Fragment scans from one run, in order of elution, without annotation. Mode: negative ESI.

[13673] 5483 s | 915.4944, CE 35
[340.9828, 35] / [441.2397, 32] / [754.6452, 47] / [803.6401, 30] / [805.3586, 34] / [844.2312, 61] / [869.2843, 37] / [871.4734, 100] / [873.4169, 35] / [881.9151, 48]

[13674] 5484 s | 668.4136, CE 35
[215.1849, 83] / [404.7397, 5] / [412.4084, 6] / [434.3196, 8] / [452.3357, 41] / [521.1215, 6] / [592.5120, 6] / [649.8602, 4] / [650.5192, 100] / [659.5789, 4]

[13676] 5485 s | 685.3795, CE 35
[252.9836, 3] / [255.2967, 12] / [277.2921, 100] / [361.2783, 6] / [423.3005, 2] / [513.1851, 61] / [621.1496, 33] / [639.1140, 26] / [641.6371, 2] / [667.4693, 7]

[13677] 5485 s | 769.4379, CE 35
[517.4368, 41] / [622.7484, 41] / [668.8005, 57] / [685.4453, 61] / [711.5829, 100] / [723.2440, 100] / [725.6367, 72] / [750.7908, 47] / [751.9653, 67] / [752.8821, 40]

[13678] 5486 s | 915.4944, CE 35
[519.5562, 45] / [591.3016, 35] / [620.9504, 42] / [646.6915, 49] / [660.5131, 49] / [783.7247, 52] / [791.8941, 40] / [829.5211, 38] / [871.0786, 90] / [899.5676, 100]

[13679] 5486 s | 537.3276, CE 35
[235.0667, 7] / [253.1157, 9] / [255.2936, 26] / [282.2432, 4] / [465.2517, 5] / [479.1617, 4] / [491.3082, 100] / [493.2388, 5] / [519.2744, 14] / [522.4933, 3]

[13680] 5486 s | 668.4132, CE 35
[215.1357, 65] / [300.2543, 4] / [355.2361, 4] / [452.3830, 28] / [547.5265, 3] / [592.5529, 9] / [604.6706, 6] / [622.4252, 6] / [624.6113, 8] / [650.4559, 100]

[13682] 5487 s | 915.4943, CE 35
[659.4200, 14] / [689.7901, 27] / [747.1882, 22] / [796.4921, 21] / [857.7766, 32] / [868.8262, 34] / [869.5395, 100] / [880.0945, 13] / [885.5872, 15] / [897.7150, 10]

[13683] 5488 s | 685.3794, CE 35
[253.0741, 2] / [277.2360, 100] / [279.2084, 52] / [510.6134, 4] / [513.1499, 65] / [621.1516, 36] / [639.0516, 20] / [639.7826, 3] / [667.1566, 3] / [668.0798, 3]

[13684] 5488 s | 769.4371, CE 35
[309.3477, 75] / [491.5143, 50] / [581.7039, 67] / [621.5938, 100] / [685.1939, 56] / [705.3351, 65] / [712.9034, 52] / [714.2739, 51] / [723.0701, 75] / [751.3057, 48]

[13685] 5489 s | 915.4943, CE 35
[297.0967, 23] / [555.3140, 24] / [601.7186, 12] / [729.4499, 12] / [786.6358, 28] / [844.5385, 42] / [861.4693, 32] / [871.6234, 100] / [899.2815, 70] / [908.4708, 14]

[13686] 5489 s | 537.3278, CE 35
[253.2146, 3] / [292.9593, 2] / [469.3495, 4] / [491.1384, 100] / [499.2855, 2] / [519.8769, 15] / [521.3394, 9]

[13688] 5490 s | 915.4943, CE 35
[541.5939, 21] / [617.5791, 7] / [777.6763, 5] / [831.3686, 21] / [839.8883, 7] / [846.8919, 15] / [869.0980, 100] / [869.7695, 7] / [881.5567, 8] / [902.0751, 9]

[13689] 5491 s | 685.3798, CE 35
[256.1939, 15] / [277.2366, 22] / [279.3481, 100] / [280.3362, 21] / [514.3267, 16] / [602.3854, 6] / [622.1651, 18] / [655.2774, 10] / [667.8090, 10] / [668.6004, 6]

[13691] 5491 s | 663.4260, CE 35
[393.2745, 10] / [483.5327, 10] / [541.1431, 11] / [559.3737, 35] / [598.9494, 8] / [617.3386, 100] / [627.4379, 20] / [631.8436, 7] / [633.6752, 12] / [645.5287, 24]

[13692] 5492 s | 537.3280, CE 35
[253.1333, 10] / [453.4154, 4] / [468.1947, 5] / [475.9930, 3] / [483.3424, 7] / [491.1602, 100] / [499.0522, 3] / [501.2457, 3] / [519.3513, 13] / [521.4624, 7]

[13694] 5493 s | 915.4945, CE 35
[584.5833, 15] / [664.6611, 42] / [734.4033, 39] / [759.1642, 44] / [769.4484, 22] / [801.6456, 22] / [826.8206, 25] / [866.9406, 19] / [869.2946, 100] / [893.5727, 24]

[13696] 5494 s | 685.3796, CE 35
[229.0593, 5] / [279.2672, 100] / [513.1202, 5] / [514.0107, 10] / [622.1984, 20] / [640.4977, 12] / [668.1744, 5] / [668.8201, 7] / [670.8978, 7] / [676.9794, 4]

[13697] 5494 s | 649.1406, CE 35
[351.3482, 8] / [431.4655, 10] / [449.0539, 9] / [531.6877, 18] / [563.4197, 9] / [565.0343, 17] / [603.3597, 15] / [605.3028, 100] / [630.8539, 19] / [632.0893, 8]

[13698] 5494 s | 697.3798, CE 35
[253.1661, 16] / [393.2260, 9] / [447.3137, 11] / [499.6724, 17] / [512.6780, 37] / [513.3396, 100] / [633.3057, 11] / [651.2401, 73] / [653.4487, 13] / [661.0662, 13]

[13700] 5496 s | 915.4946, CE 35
[388.3134, 23] / [546.7042, 15] / [656.4665, 26] / [664.5032, 56] / [667.1680, 21] / [806.2232, 14] / [854.6800, 22] / [869.9586, 100] / [872.2667, 14] / [898.3768, 56]

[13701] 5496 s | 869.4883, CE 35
[361.1332, 7] / [379.1906, 57] / [397.3252, 82] / [415.2555, 12] / [591.3065, 100] / [609.1289, 40] / [657.2410, 67] / [675.0888, 30] / [675.7690, 10] / [851.5551, 10]

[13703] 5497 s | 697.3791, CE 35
[253.1362, 14] / [277.3155, 100] / [409.3180, 4] / [459.3405, 5] / [513.0478, 58] / [575.6517, 5] / [633.3577, 6] / [651.2122, 50] / [678.5787, 4] / [679.5009, 15]

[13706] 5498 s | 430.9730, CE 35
[145.0083, 3] / [168.9614, 90] / [219.0571, 3] / [230.9750, 13] / [269.1646, 4] / [281.0374, 100] / [282.0966, 2] / [386.9934, 3] / [412.3218, 3] / [413.3453, 3]

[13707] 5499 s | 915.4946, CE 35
[634.4589, 25] / [753.8085, 24] / [812.6713, 54] / [829.7851, 40] / [848.7720, 17] / [858.8246, 40] / [870.3199, 100] / [871.2479, 26] / [872.5235, 43] / [898.5481, 28]

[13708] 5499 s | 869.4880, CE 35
[277.3131, 27] / [287.1038, 11] / [379.2038, 60] / [397.2188, 82] / [415.3655, 13] / [591.2723, 100] / [609.2628, 36] / [657.2754, 50] / [675.0932, 37] / [850.6512, 11]

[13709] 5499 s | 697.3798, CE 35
[253.0430, 6] / [277.2137, 100] / [409.1218, 4] / [434.3058, 5] / [499.6944, 5] / [513.2112, 62] / [611.3271, 3] / [650.5239, 5] / [651.2538, 34] / [679.4943, 5]

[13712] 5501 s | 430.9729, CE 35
[145.0404, 4] / [168.9992, 94] / [231.0536, 11] / [268.9588, 3] / [280.9661, 100] / [371.6924, 2] / [385.2420, 4] / [386.3584, 2] / [413.3518, 3]

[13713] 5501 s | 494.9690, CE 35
[255.3151, 3] / [431.0375, 100]

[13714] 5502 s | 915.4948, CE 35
[473.5272, 86] / [677.2435, 96] / [691.1763, 76] / [727.9149, 84] / [739.0578, 91] / [770.3259, 69] / [785.7606, 75] / [871.6706, 100] / [897.8371, 78] / [898.8879, 94]

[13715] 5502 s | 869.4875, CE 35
[277.3433, 30] / [379.2214, 57] / [397.2548, 68] / [415.2786, 22] / [591.3427, 100] / [609.2288, 52] / [657.2640, 47] / [675.2079, 29] / [850.6788, 15] / [851.4817, 5]

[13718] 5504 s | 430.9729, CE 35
[144.9270, 4] / [169.0068, 74] / [230.9893, 7] / [281.0678, 100] / [282.1505, 2] / [357.1067, 3] / [367.1302, 2] / [368.4001, 2] / [413.2909, 3]

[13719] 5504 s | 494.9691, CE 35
[255.3199, 4] / [431.0665, 100]

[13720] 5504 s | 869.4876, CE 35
[277.2592, 24] / [379.1747, 50] / [397.2073, 78] / [591.3555, 100] / [592.3871, 17] / [609.2062, 35] / [610.4379, 17] / [657.2202, 30] / [658.1529, 19] / [675.3082, 18]

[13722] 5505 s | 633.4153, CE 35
[443.2376, 8] / [461.4257, 100] / [463.3967, 21] / [539.2495, 9] / [545.4167, 6] / [557.3029, 44] / [602.5853, 14] / [603.6391, 11] / [615.3867, 34] / [616.3618, 22]

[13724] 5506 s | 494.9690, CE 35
[255.2615, 3] / [431.0378, 100]

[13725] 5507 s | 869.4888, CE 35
[277.2893, 45] / [278.3077, 19] / [379.1242, 70] / [397.2356, 85] / [591.3124, 100] / [592.2352, 27] / [609.3874, 40] / [657.2332, 52] / [675.2097, 56] / [676.3039, 26]

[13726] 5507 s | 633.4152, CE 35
[397.4457, 4] / [445.4565, 6] / [461.5027, 100] / [463.3778, 19] / [539.5470, 15] / [557.4777, 34] / [597.4470, 11] / [614.5370, 6] / [615.5521, 31] / [616.4323, 24]

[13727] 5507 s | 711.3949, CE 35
[227.0158, 5] / [277.1740, 14] / [349.2828, 7] / [513.2189, 39] / [591.3171, 6] / [632.5479, 6] / [666.1902, 58] / [667.2806, 100] / [683.6299, 7] / [694.8500, 10]

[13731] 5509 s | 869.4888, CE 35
[277.1590, 27] / [379.2226, 51] / [397.3084, 66] / [398.1253, 22] / [591.3692, 100] / [592.4473, 42] / [609.3551, 47] / [657.1976, 23] / [658.2849, 23] / [675.2585, 30]

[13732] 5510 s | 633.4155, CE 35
[279.2967, 4] / [389.0299, 4] / [445.4498, 7] / [461.3809, 100] / [463.2909, 20] / [539.5355, 9] / [557.5359, 33] / [587.0089, 6] / [615.3655, 31] / [616.2476, 26]

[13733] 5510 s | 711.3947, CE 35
[277.3239, 12] / [459.1259, 22] / [462.4442, 9] / [513.1660, 48] / [650.5602, 11] / [665.6736, 9] / [666.5735, 100] / [667.4218, 80] / [695.3672, 12] / [697.6413, 8]

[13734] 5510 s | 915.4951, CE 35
[665.0994, 88] / [700.7247, 25] / [771.8375, 30] / [785.5887, 49] / [871.5693, 62] / [873.4175, 42] / [881.5025, 100] / [885.1047, 41] / [898.1330, 41] / [899.4279, 36]

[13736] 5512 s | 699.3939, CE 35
[249.1781, 48] / [277.2831, 11] / [387.2587, 7] / [405.3358, 13] / [449.3922, 9] / [535.7007, 13] / [547.3980, 10] / [553.6286, 100] / [639.6251, 12] / [663.2490, 12]

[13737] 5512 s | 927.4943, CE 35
[269.0301, 11] / [496.9573, 10] / [554.4387, 13] / [567.7078, 32] / [843.3810, 11] / [863.0246, 50] / [881.3629, 100] / [882.9992, 18] / [895.4833, 33] / [909.5578, 33]

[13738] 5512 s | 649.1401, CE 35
[535.2917, 6] / [551.1021, 6] / [591.3854, 6] / [593.7863, 8] / [594.5620, 12] / [602.9516, 8] / [605.3203, 100] / [613.1563, 7] / [631.3688, 34] / [633.5253, 7]

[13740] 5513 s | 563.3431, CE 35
[217.0640, 2] / [269.1474, 100] / [270.2796, 4] / [281.3436, 17] / [311.2127, 6] / [431.2162, 22] / [443.3813, 2] / [516.6804, 8] / [517.3084, 23] / [545.5404, 4]

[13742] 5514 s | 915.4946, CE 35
[487.5806, 58] / [640.1032, 43] / [657.0104, 61] / [659.2966, 47] / [755.5690, 70] / [811.6082, 87] / [869.4406, 100] / [871.2836, 45] / [888.7543, 45] / [897.5758, 79]

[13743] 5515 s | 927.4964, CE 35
[327.1590, 13] / [560.2337, 15] / [598.2758, 11] / [649.4910, 16] / [842.9857, 27] / [863.0727, 100] / [881.3561, 37] / [883.1691, 30] / [891.6097, 22] / [909.6002, 27]

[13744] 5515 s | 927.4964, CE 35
[620.3550, 20] / [675.7626, 31] / [733.7709, 34] / [770.4645, 58] / [844.3132, 39] / [849.9598, 34] / [858.9170, 48] / [882.4095, 100] / [908.9731, 30] / [921.3090, 26]

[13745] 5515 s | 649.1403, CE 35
[279.3327, 7] / [494.2292, 5] / [565.2580, 12] / [594.3772, 9] / [602.3511, 5] / [603.2683, 9] / [605.3562, 100] / [619.2938, 7] / [626.6896, 6] / [631.1391, 14]

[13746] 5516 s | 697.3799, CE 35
[277.3440, 100] / [278.2957, 24] / [409.2296, 18] / [579.7443, 14] / [613.8690, 17] / [638.6502, 27] / [652.0116, 18] / [680.0917, 19] / [680.8945, 12] / [681.7250, 16]

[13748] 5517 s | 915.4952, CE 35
[572.2714, 29] / [584.5477, 50] / [647.3871, 37] / [658.4984, 34] / [804.4905, 19] / [813.8545, 12] / [815.6757, 12] / [844.0228, 11] / [853.6819, 71] / [869.5477, 100]

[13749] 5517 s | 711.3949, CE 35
[249.2676, 4] / [415.3467, 3] / [433.3519, 6] / [665.2990, 100]

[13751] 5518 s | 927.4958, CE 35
[456.9742, 14] / [627.0854, 13] / [686.3936, 13] / [690.4877, 15] / [851.8400, 13] / [863.1149, 16] / [864.0721, 11] / [881.5718, 66] / [882.4211, 100] / [910.4224, 56]

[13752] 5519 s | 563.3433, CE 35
[269.0857, 100] / [270.2380, 6] / [281.3489, 12] / [311.1907, 3] / [391.2632, 3] / [413.1415, 2] / [431.2535, 19] / [517.1138, 26] / [519.5464, 3] / [545.2957, 2]

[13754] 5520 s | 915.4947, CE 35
[554.9600, 45] / [611.7036, 45] / [745.4052, 74] / [783.6539, 49] / [843.6899, 49] / [857.6105, 78] / [869.4745, 74] / [896.8830, 100] / [897.5732, 99] / [910.9940, 51]

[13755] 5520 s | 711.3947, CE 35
[249.1886, 4] / [433.2801, 2] / [485.3493, 3] / [664.7965, 12] / [665.4062, 100] / [692.8817, 3]

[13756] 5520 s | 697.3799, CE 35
[277.2962, 100] / [393.4690, 28] / [439.5059, 14] / [443.2714, 24] / [579.3703, 34] / [634.5707, 22] / [637.5096, 21] / [651.0937, 69] / [660.1317, 28] / [679.4476, 34]

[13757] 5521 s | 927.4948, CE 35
[443.2327, 30] / [513.0347, 78] / [602.3261, 62] / [713.4435, 71] / [812.4084, 37] / [824.1660, 60] / [882.2970, 100] / [884.1393, 68] / [891.6320, 55] / [910.6564, 97]

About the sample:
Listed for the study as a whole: Petroselinum crispum, blank sample
Mass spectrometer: LTQ-FT (Thermo Fisher Scientific)
Sample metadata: cultivar: Paramount; organism: Petroselinum crispum; treatment: cultivation shelf grown, 34S labeled
Dataset: LC-MS analysis of parsley
